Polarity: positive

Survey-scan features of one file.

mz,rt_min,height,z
772.688,16.62,2.0e1,-
750.700,16.62,1.9e1,-
512.394,16.62,1.7e1,-
660.616,16.63,5.1e1,-
616.557,16.63,5.1e1,-
538.516,16.63,5.0e1,-
658.592,16.63,4.5e1,-
250.174,16.63,2.3e1,-
666.567,16.63,2.2e1,-
763.484,16.63,1.9e1,-
652.634,16.64,5.2e1,-
602.543,16.64,5.0e1,-
605.557,16.64,4.5e1,-
536.499,16.64,4.1e1,-
751.505,16.64,2.5e1,-
506.446,16.64,2.1e1,-
516.439,16.64,1.2e1,-
568.562,16.65,5.7e1,-
554.549,16.65,5.4e1,-
579.549,16.65,4.2e1,-
627.538,16.65,2.7e1,-
710.648,16.65,2.4e1,-
440.357,16.65,1.8e1,-
763.554,16.65,1.6e1,-
644.587,16.66,4.9e1,-
633.585,16.66,4.6e1,-
676.632,16.66,3.9e1,-
672.618,16.66,3.7e1,-
705.512,16.66,2.7e1,-
583.581,16.66,2.6e1,-
539.511,16.66,2.5e1,-
102.127,16.66,2.5e1,-
457.323,16.66,1.9e1,-
607.573,16.67,5.5e1,-
338.339,16.67,4.9e1,-
587.506,16.67,3.7e1,-
663.443,16.67,3.3e1,-
385.287,16.67,3.2e1,-
575.513,16.67,3.0e1,-
745.619,16.67,2.5e1,-
656.578,16.68,4.3e1,-
674.635,16.68,4.1e1,-
559.484,16.68,2.3e1,-
730.706,16.68,1.7e1,-
357.250,16.68,3.4e1,-
617.552,16.69,4.1e1,-
600.520,16.69,3.9e1,-
534.485,16.69,3.5e1,-
553.542,16.69,3.4e1,-
628.569,16.69,3.4e1,-
397.325,16.69,1.9e1,-
184.984,16.69,1.4e1,-
694.462,16.69,1.2e1,-
167.030,16.70,5.7e1,-
610.590,16.70,5.1e1,-
805.530,16.70,4.1e1,-
625.632,16.70,2.7e1,-
487.359,16.70,2.7e1,-
408.362,16.70,2.0e1,-
543.441,16.70,1.7e1,-
538.506,16.71,5.0e1,-
783.550,16.71,3.9e1,-
565.525,16.71,3.9e1,-
589.534,16.71,3.8e1,-
522.490,16.71,3.3e1,-
567.548,16.72,4.3e1,-
103.956,16.72,2.3e1,-
574.509,16.73,4.9e1,-
700.649,16.73,4.2e1,-
665.637,16.73,3.3e1,-
621.434,16.73,1.8e1,-
170.094,16.73,1.5e1,-
719.682,16.73,1.4e1,-
650.637,16.73,5.3e1,-
652.647,16.73,5.0e1,-
576.528,16.73,5.0e1,-
638.189,16.73,2.6e1,-
521.470,16.73,2.4e1,-
625.185,16.73,2.0e1,-
380.324,16.73,1.9e1,-
339.338,16.73,1.5e1,-
611.482,16.73,1.1e1,-
614.523,16.74,4.3e1,-
591.539,16.74,4.0e1,-
401.282,16.74,3.8e1,-
570.578,16.74,2.4e1,-
726.673,16.74,2.0e1,-
533.468,16.74,2.0e1,-
102.089,16.74,1.7e1,-
336.291,16.74,1.1e1,-
634.615,16.75,5.6e1,-
616.557,16.75,4.7e1,-
692.677,16.75,3.2e1,-
611.173,16.76,4.7e1,-
637.608,16.76,4.6e1,-
554.553,16.76,4.4e1,1
682.607,16.76,3.5e1,-
624.188,16.76,3.2e1,-
546.487,16.76,3.2e1,-
102.125,16.76,2.9e1,-
509.478,16.76,2.0e1,-
527.534,16.76,1.5e1,-
503.421,16.76,1.2e1,-
561.495,16.77,3.0e1,-
313.227,16.77,2.8e1,-
111.019,16.77,2.5e1,-
751.513,16.77,2.2e1,-
605.554,16.78,4.8e1,-
550.510,16.78,4.8e1,-
612.161,16.78,4.1e1,-
704.686,16.78,3.1e1,-
718.690,16.78,3.0e1,-
659.612,16.78,3.0e1,-
438.368,16.78,2.2e1,-
568.554,16.79,5.1e1,-
651.636,16.79,4.1e1,-
497.466,16.79,2.0e1,-
624.612,16.79,5.0e1,-
646.612,16.79,4.4e1,-
614.530,16.79,4.1e1,-
560.493,16.79,3.8e1,-
673.607,16.79,3.8e1,-
600.523,16.79,3.6e1,-
357.254,16.79,3.3e1,-
669.583,16.79,3.1e1,-
722.673,16.79,2.9e1,-
511.479,16.79,1.5e1,-
136.022,16.79,1.5e1,-
660.621,16.80,5.3e1,-
664.646,16.80,5.2e1,-
603.552,16.80,3.9e1,-
656.579,16.80,3.6e1,-
385.297,16.80,3.3e1,-
708.503,16.80,3.2e1,-
655.570,16.80,2.6e1,-
336.310,16.80,1.3e1,-
171.147,16.80,1.2e1,-
527.529,16.80,1.2e1,-
768.664,16.80,1.1e1,-
619.576,16.81,4.4e1,-
750.502,16.81,3.0e1,-
585.495,16.81,2.6e1,-
339.336,16.81,2.0e1,-
489.321,16.81,1.8e1,-
619.427,16.81,1.7e1,-
618.580,16.82,5.3e1,-
582.583,16.82,5.1e1,-
591.549,16.82,4.8e1,-
536.503,16.82,3.9e1,-
563.517,16.82,3.8e1,-
615.527,16.82,3.5e1,-
533.460,16.82,2.3e1,-
424.344,16.82,2.2e1,-
572.516,16.82,2.1e1,-
477.401,16.82,1.2e1,-
666.652,16.83,4.7e1,-
565.530,16.83,4.3e1,-
663.645,16.83,4.0e1,-
551.507,16.83,3.1e1,-
637.622,16.83,3.0e1,-
519.442,16.83,2.4e1,-
484.371,16.83,1.9e1,-
575.395,16.83,1.8e1,-
566.553,16.84,5.3e1,-
621.587,16.84,4.9e1,-
554.549,16.84,4.6e1,-
567.542,16.84,3.7e1,-
649.623,16.84,3.7e1,-
627.554,16.84,3.5e1,-
710.633,16.84,3.1e1,-
602.546,16.84,5.0e1,-
633.590,16.84,4.9e1,-
595.568,16.84,4.5e1,-
718.683,16.84,3.1e1,-
685.616,16.84,2.7e1,-
626.641,16.84,2.3e1,-
708.494,16.84,1.8e1,-
149.930,16.84,1.4e1,-
624.622,16.85,5.2e1,-
642.574,16.85,4.7e1,-
603.542,16.85,4.2e1,-
445.308,16.85,3.2e1,-
523.485,16.85,3.0e1,-
569.571,16.85,3.0e1,-
521.467,16.85,2.6e1,-
818.625,16.85,1.1e1,-
582.571,16.86,5.4e1,-
609.591,16.86,4.9e1,-
629.539,16.86,2.7e1,-
112.086,16.86,2.5e1,-
111.017,16.86,2.0e1,-
517.431,16.86,1.5e1,-
757.681,16.86,1.3e1,-
664.643,16.87,5.3e1,-
639.633,16.87,2.7e1,-
494.459,16.87,2.2e1,-
336.310,16.87,1.3e1,-
551.515,16.88,3.4e1,-
522.484,16.88,3.1e1,-
512.508,16.88,2.6e1,-
